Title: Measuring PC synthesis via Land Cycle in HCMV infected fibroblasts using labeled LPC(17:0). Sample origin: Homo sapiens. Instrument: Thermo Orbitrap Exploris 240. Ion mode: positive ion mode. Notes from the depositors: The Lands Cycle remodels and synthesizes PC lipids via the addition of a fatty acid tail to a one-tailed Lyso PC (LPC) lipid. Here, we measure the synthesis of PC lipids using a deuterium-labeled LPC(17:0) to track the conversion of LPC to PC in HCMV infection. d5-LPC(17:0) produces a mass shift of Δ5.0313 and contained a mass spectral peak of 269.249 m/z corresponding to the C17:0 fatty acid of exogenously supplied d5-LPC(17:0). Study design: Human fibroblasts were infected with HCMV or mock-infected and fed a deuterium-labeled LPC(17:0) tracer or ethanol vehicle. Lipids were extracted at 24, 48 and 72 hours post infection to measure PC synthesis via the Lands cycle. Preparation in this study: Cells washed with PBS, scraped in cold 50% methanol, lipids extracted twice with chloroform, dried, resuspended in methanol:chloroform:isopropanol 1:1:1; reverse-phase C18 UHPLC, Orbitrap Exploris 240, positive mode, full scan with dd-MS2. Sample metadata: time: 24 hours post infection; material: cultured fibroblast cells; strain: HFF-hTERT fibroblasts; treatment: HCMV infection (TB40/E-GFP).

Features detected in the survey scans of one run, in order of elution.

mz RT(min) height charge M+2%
658.5107 1.40 8.5e4 - -
718.4663 1.40 7.9e4 - -
716.4691 1.41 9.6e4 - -
602.5495 1.41 7.3e4 - -
1070.2128 1.43 7.9e4 - -
602.5752 1.43 7.3e4 - -
1063.3220 1.43 6.2e4 - -
764.6168 1.44 2.0e5 - -
776.4503 1.44 1.5e5 - -
552.6047 1.44 1.2e5 - -
1279.2929 1.44 1.0e5 - -
1273.3761 1.44 9.0e4 - -
665.5262 1.44 8.8e4 - -
1282.3253 1.44 8.2e4 - -
660.5078 1.44 7.6e4 - -
694.5053 1.44 7.2e4 - -
662.5180 1.44 6.9e4 - -
950.4002 1.44 6.7e4 - -
745.7570 1.44 6.5e4 - -
1284.3219 1.44 5.8e4 - -
773.5663 1.44 5.7e4 - -
1310.0613 1.45 4.9e5 - -
778.4473 1.45 4.1e5 - -
606.5692 1.45 3.7e5 - -
666.5247 1.45 3.5e5 1 -
762.6199 1.45 3.4e5 - -
548.6108 1.45 2.9e5 - -
430.6965 1.45 2.7e5 - -
902.3522 1.45 2.6e5 - -
372.7378 1.45 2.1e5 - -
492.6492 1.45 1.9e5 - -
610.5633 1.45 1.8e5 - -
1286.2459 1.45 1.6e5 - -
836.4055 1.45 1.5e5 - -
1299.1152 1.45 1.4e5 - -
754.7061 1.45 1.3e5 - -
695.5041 1.45 1.3e5 1 -
756.7034 1.45 9.5e4 - -
370.7409 1.45 9.5e4 - -
956.8349 1.45 9.3e4 - -
536.1652 1.45 8.9e4 - -
778.9656 1.45 8.7e4 - -
955.8360 1.45 8.7e4 - -
953.8394 1.45 8.0e4 - -
1268.4208 1.45 7.8e4 - -
748.7150 1.45 7.3e4 - -
1479.9425 1.45 6.8e4 - -
1305.5862 1.45 6.7e4 - -
1659.8099 1.45 6.6e4 - -
906.3460 1.45 6.6e4 - -
1301.1857 1.45 6.3e4 - -
1138.1811 1.45 6.2e4 - -
1306.0674 1.47 5.3e5 - -
777.4860 1.47 5.2e5 1 77
1308.0643 1.47 4.9e5 - -
786.4354 1.47 4.7e5 - -
958.3140 1.47 4.7e5 - -
772.5306 1.47 4.5e5 - -
840.3996 1.47 4.5e5 - -
775.4890 1.47 4.5e5 1 -
898.3581 1.47 4.4e5 - -
767.5753 1.47 4.1e5 - -
842.3966 1.47 3.7e5 - -
900.3552 1.47 3.7e5 - -
774.5277 1.47 3.6e5 - -
770.5336 1.47 3.6e5 - -
1312.0582 1.47 3.5e5 - -
960.3110 1.47 2.9e5 - -
604.5722 1.47 2.7e5 - -
722.4860 1.47 2.6e5 1 92
1283.2875 1.47 2.5e5 - -
432.6936 1.47 2.5e5 - -
773.4920 1.47 2.4e5 - -
1291.2012 1.47 2.3e5 - -
776.5247 1.47 2.1e5 - -
757.6644 1.47 2.1e5 - -
662.5305 1.47 2.0e5 - -
1285.2841 1.47 2.0e5 - -
768.5364 1.47 1.9e5 - -
1297.1915 1.47 1.7e5 - -
726.4800 1.47 1.6e5 1 56
750.7119 1.47 1.4e5 - -
1294.1597 1.47 1.4e5 - -
755.6674 1.47 1.3e5 - -
813.4177 1.47 1.3e5 - -
846.3904 1.47 1.3e5 - -
949.8819 1.47 1.2e5 1 64
721.4876 1.47 1.2e5 - -
1130.1926 1.47 1.1e5 - -
783.4771 1.47 1.1e5 - -
758.6258 1.47 1.1e5 - -
957.8333 1.47 1.1e5 - -
1275.3733 1.47 1.1e5 - -
1292.1619 1.47 1.0e5 - -
948.8841 1.47 1.0e5 - -
1022.2636 1.47 9.1e4 - -
1078.2260 1.47 8.9e4 - -
1071.7544 1.47 8.9e4 - -
1297.1560 1.47 8.7e4 - -
693.5067 1.47 8.6e4 - -
946.4061 1.47 8.5e4 - -
1274.3372 1.47 8.5e4 - -
1487.9308 1.47 8.4e4 - -
870.3773 1.47 8.4e4 - -
747.7538 1.47 8.3e4 - -
564.3586 1.47 7.9e4 - -
1294.2333 1.47 7.8e4 - -
1311.0964 1.47 7.4e4 - -
1010.2815 1.47 7.2e4 - -
955.3557 1.47 7.2e4 - -
1300.6309 1.47 7.0e4 - -
1279.3664 1.47 7.0e4 - -
1063.8395 1.47 7.0e4 - -
1661.8066 1.47 6.7e4 - -
1266.4245 1.47 6.5e4 - -
664.5276 1.48 3.4e5 - -
769.5724 1.48 3.1e5 - -
1303.1090 1.48 3.1e5 1 81
1304.0702 1.48 3.0e5 - -
765.5782 1.48 2.9e5 - -
1298.1536 1.48 2.7e5 - -
1300.1504 1.48 2.7e5 - -
896.3611 1.48 2.6e5 - -
754.4605 1.48 2.4e5 1 -
1290.2395 1.48 2.2e5 - -
550.6078 1.48 1.9e5 - -
810.4221 1.48 1.8e5 - -
763.5812 1.48 1.6e5 - -
1284.2485 1.48 1.6e5 - -
1278.3314 1.48 1.6e5 - -
759.6615 1.48 1.5e5 - -
1309.0994 1.48 1.4e5 - -
752.7092 1.48 1.4e5 - -
1280.3287 1.48 1.4e5 - -
904.3491 1.48 1.3e5 - -
778.5216 1.48 1.3e5 - -
720.4888 1.48 1.2e5 - -
1304.1439 1.48 1.1e5 - -
894.3640 1.48 1.1e5 - -
1316.0520 1.48 1.1e5 - -
262.9704 1.48 1.0e5 - -
761.6585 1.48 1.0e5 - -
871.3758 1.48 9.4e4 1 63
945.9249 1.48 8.6e4 - -
494.6463 1.48 8.6e4 - -
1289.2781 1.48 8.5e4 - -
776.0065 1.48 8.2e4 - -
1065.3186 1.48 8.0e4 1 -
699.2546 1.48 7.2e4 - -
1365.0237 1.48 6.8e4 - -
984.2973 1.48 6.6e4 - -
781.9609 1.48 6.6e4 - -
1372.0135 1.48 6.4e4 - -
943.4478 1.48 6.1e4 - -
314.7793 1.48 5.7e4 - -
1288.2425 1.49 2.8e5 - -
1289.2038 1.49 1.4e5 - -
1276.3347 1.49 1.3e5 - -
1287.2811 1.49 1.2e5 - -
951.3616 1.49 1.2e5 1 -
809.4236 1.49 1.1e5 - -
752.4635 1.49 1.1e5 - -
1292.2360 1.49 1.1e5 - -
957.3152 1.49 1.0e5 - -
966.3016 1.49 9.9e4 - -
777.9668 1.49 9.4e4 - -
1039.2977 1.49 8.9e4 - -
753.6702 1.49 8.8e4 - -
1250.1043 1.49 7.9e4 - -
327.2012 1.49 7.9e4 - -
952.8782 1.49 7.3e4 - -
1069.2772 1.49 6.9e4 - -
750.4668 1.49 6.5e4 - -
868.3805 1.49 6.5e4 - -
749.7508 1.49 6.4e4 - -
1031.8642 1.49 6.3e4 - -
949.3642 1.49 5.7e4 - -
1016.2726 1.51 3.1e5 - -
608.5663 1.51 2.7e5 - -
1014.2756 1.51 2.4e5 - -
1018.2695 1.51 2.4e5 - -
760.6228 1.51 2.3e5 - -
1307.1027 1.51 2.1e5 - -
1295.1947 1.51 2.0e5 - -
844.3937 1.51 2.0e5 - -
668.5217 1.51 1.7e5 - -
1012.2784 1.51 1.7e5 - -
1302.0743 1.51 1.6e5 - -
1281.2899 1.51 1.6e5 - -
953.3585 1.51 1.5e5 - -
434.6907 1.51 1.5e5 - -
1368.0200 1.51 1.3e5 - -
839.4010 1.51 1.2e5 - -
947.4048 1.51 1.1e5 1 86
1061.8430 1.51 1.1e5 - -
814.4162 1.51 9.6e4 1 -
1370.0170 1.51 9.1e4 - -
692.5080 1.51 9.1e4 - -
670.5188 1.51 8.4e4 - -
779.9638 1.51 7.9e4 - -
432.2802 1.51 7.6e4 - -
1030.3854 1.51 7.6e4 1 -
376.7321 1.51 7.3e4 - -
520.3326 1.51 7.0e4 - -
1248.1087 1.51 6.6e4 - -
1296.2300 1.51 6.4e4 - -
1333.0864 1.51 5.9e4 - -
1269.3822 1.51 5.8e4 - -
1301.1118 1.52 2.7e5 - -
954.3199 1.52 2.6e5 - -
781.4800 1.52 2.5e5 - -
1314.0553 1.52 2.4e5 - -
788.4324 1.52 2.2e5 - -
781.4430 1.52 2.1e5 - -
1132.1900 1.52 1.7e5 - -
1020.2667 1.52 1.7e5 - -
841.3980 1.52 1.3e5 - -
1074.2316 1.52 1.3e5 - -
766.6138 1.52 1.2e5 - -
1299.1885 1.52 1.1e5 - -
1136.1838 1.52 9.8e4 - -
544.6167 1.52 8.8e4 - -
808.4249 1.52 8.0e4 - -
1337.0436 1.52 5.8e4 - -
488.6551 1.54 2.8e5 - -
1293.1976 1.54 2.5e5 - -
1296.1566 1.54 2.4e5 - -
811.4209 1.54 2.1e5 1 -
771.5692 1.54 1.9e5 - -
783.4401 1.54 1.9e5 - -
256.8206 1.54 1.4e5 - -
374.7349 1.54 1.3e5 - -
1076.2290 1.54 1.3e5 - -
1271.3788 1.54 9.6e4 - -
476.3064 1.54 8.1e4 - -
258.8177 1.54 7.4e4 - -
959.3128 1.54 7.4e4 - -
283.1750 1.54 7.1e4 - -
1287.2069 1.54 6.9e4 - -
771.4948 1.54 6.9e4 - -
809.4600 1.54 6.8e4 - -
1423.9804 1.54 6.3e4 1 -
791.4271 1.54 5.8e4 - -
988.2915 1.54 5.7e4 - -
335.1059 1.55 2.0e5 - -
1302.1467 1.55 1.8e5 - -
1059.3656 1.55 1.1e5 - -
388.2542 1.55 1.1e5 - -
1483.9365 1.55 1.1e5 - -
954.3568 1.55 7.1e4 - -
1362.0285 1.55 6.6e4 - -
1301.6305 1.55 6.3e4 - -
257.0314 1.55 6.3e4 - -
359.2046 1.55 6.1e4 - -
1213.6908 1.55 5.9e4 - -
956.3169 1.56 4.7e5 - -
838.4026 1.56 2.7e5 - -
1364.0256 1.56 1.2e5 - -
986.2946 1.56 9.6e4 - -
753.4621 1.56 9.5e4 - -
1324.0385 1.56 7.3e4 - -
1041.2947 1.56 7.1e4 - -
660.5334 1.56 6.2e4 - -
217.1051 1.56 5.9e4 - -
490.6522 1.58 2.6e5 - -
546.6137 1.58 2.0e5 - -
1366.0230 1.58 1.6e5 - -
1134.1871 1.58 1.1e5 - -
964.3051 1.58 1.0e5 - -
1297.1179 1.58 8.5e4 - -
1657.8129 1.58 6.5e4 - -
612.5603 1.58 6.5e4 - -
962.3081 1.59 2.2e5 - -
520.1688 1.59 1.3e5 - -
428.6995 1.59 1.1e5 - -
952.3229 1.59 1.1e5 - -
1072.2346 1.59 9.7e4 - -
1481.9397 1.59 9.1e4 - -
1485.9336 1.59 8.0e4 - -
843.3953 1.59 7.4e4 - -
954.8379 1.59 7.2e4 - -
370.2952 1.59 7.1e4 - -
226.9515 1.59 6.0e4 - -
215.1253 1.60 1.2e5 - -
790.4291 1.60 1.0e5 - -
626.6267 1.60 5.7e4 - -
356.2795 1.62 5.6e5 - -
367.1321 1.62 2.2e5 - -
305.0173 1.62 1.3e5 - -
245.0973 1.62 1.3e5 - -
353.2223 1.62 1.3e5 - -
276.9860 1.62 1.1e5 - -
413.2662 1.62 7.8e4 - -
291.0017 1.63 1.4e5 - -
201.0905 1.63 1.1e5 - -
273.1671 1.63 1.0e5 - -
281.0482 1.63 9.3e4 - -
344.2277 1.63 8.6e4 - -
319.0330 1.63 7.6e4 - -
225.1097 1.63 7.6e4 - -
794.4674 1.63 6.1e4 - -
254.8236 1.65 9.9e4 - -
1318.0496 1.65 7.2e4 - -
203.0038 1.65 7.1e4 - -
245.0507 1.66 1.5e5 - -
357.2828 1.66 1.3e5 - -
796.4184 1.66 1.0e5 - -
798.4153 1.66 8.2e4 - -
792.4702 1.66 7.7e4 - -
217.1070 1.66 6.4e4 - -
1326.0350 1.66 5.8e4 - -
231.0350 1.67 2.9e5 - -
213.0245 1.67 1.5e5 - -
217.0194 1.67 1.5e5 - -
486.6581 1.67 9.8e4 - -
216.9226 1.67 9.8e4 - -
392.7957 1.67 5.9e4 - -
800.4125 1.69 9.4e4 - -
386.2901 1.69 6.7e4 - -
353.1165 1.69 6.5e4 - -
241.1047 1.70 7.8e4 - -
226.1801 1.70 6.6e4 - -
233.0784 1.71 1.5e5 - -
1479.9436 1.71 5.7e4 - -
596.2001 1.73 4.4e5 1 10
266.1726 1.73 1.7e5 - -
309.1267 1.73 7.1e4 - -
807.4633 1.73 5.8e4 - -
333.0487 1.74 6.4e4 - -
282.2039 1.77 8.7e4 - -
443.3408 1.78 9.1e4 - -
790.4731 1.78 7.5e4 - -
381.1673 1.80 6.1e4 - -
435.2352 1.80 6.0e4 - -
261.1096 1.81 1.7e5 1 -
250.1777 1.81 8.9e4 - -
277.1770 1.81 6.4e4 - -
327.1413 1.82 5.0e5 - -
442.3374 1.82 3.2e5 - -
451.0999 1.85 2.3e5 1 -
441.2247 1.87 1.6e5 1 -
440.2121 1.88 2.0e5 1 -
423.2142 1.88 7.9e4 - -
425.3109 1.89 7.2e4 - -
274.2739 1.91 1.8e5 - -
328.1447 1.91 8.9e4 - -
333.1671 1.91 6.0e4 - -
311.1853 1.92 1.4e5 1 -
317.1721 1.92 1.4e5 - -
209.1171 1.92 1.2e5 - -
221.1172 1.92 1.1e5 - -
489.2247 1.92 1.0e5 1 -
299.1615 1.92 9.8e4 - -
206.1306 1.92 7.1e4 - -
1066.2184 1.92 6.4e4 - -
277.1798 1.93 1.5e5 - -
484.2692 1.93 1.4e5 1 -
718.4664 1.93 8.6e4 - -
660.5080 1.93 7.0e4 - -
759.6618 1.93 6.9e4 - -
656.5138 1.93 6.7e4 - -
540.5969 1.93 6.1e4 - -
1070.2123 1.93 6.1e4 - -
544.5909 1.93 6.0e4 - -
429.1180 1.95 4.9e5 - -
446.1445 1.95 1.8e5 1 -
716.4694 1.95 9.1e4 - -
366.7209 1.95 8.7e4 - -
424.6797 1.95 7.9e4 - -
426.6766 1.95 7.1e4 - -
482.6382 1.95 6.8e4 - -
662.5053 1.95 6.2e4 - -
1068.2149 1.95 5.7e4 - -
500.3793 1.96 4.0e5 1 -
293.0920 1.96 1.2e5 1 -
658.5110 1.96 1.1e5 - -
484.6353 1.96 7.3e4 - -
473.1441 1.96 6.7e4 - -
235.0866 1.96 6.6e4 - -
720.4635 1.96 5.9e4 - -
323.1852 1.97 2.1e5 1 -
818.3585 1.97 1.7e5 1 -
262.0736 1.97 1.4e5 - -
308.7623 1.97 8.9e4 - -
435.2143 1.97 6.1e4 - -
486.6322 1.97 5.9e4 - -
341.1958 1.99 3.3e5 1 -
285.1332 1.99 2.6e5 1 -
439.2850 1.99 1.9e5 1 87
414.2850 1.99 1.7e5 1 -
397.2584 1.99 1.5e5 - -
484.2884 1.99 1.3e5 1 -
430.1213 1.99 1.2e5 - -
542.5939 1.99 9.9e4 - -
600.5525 1.99 7.5e4 - -
489.2437 1.99 7.4e4 - -
483.2920 1.99 6.9e4 - -
602.5495 1.99 6.2e4 - -
368.7180 2.00 6.8e4 - -
281.1019 2.00 6.3e4 - -
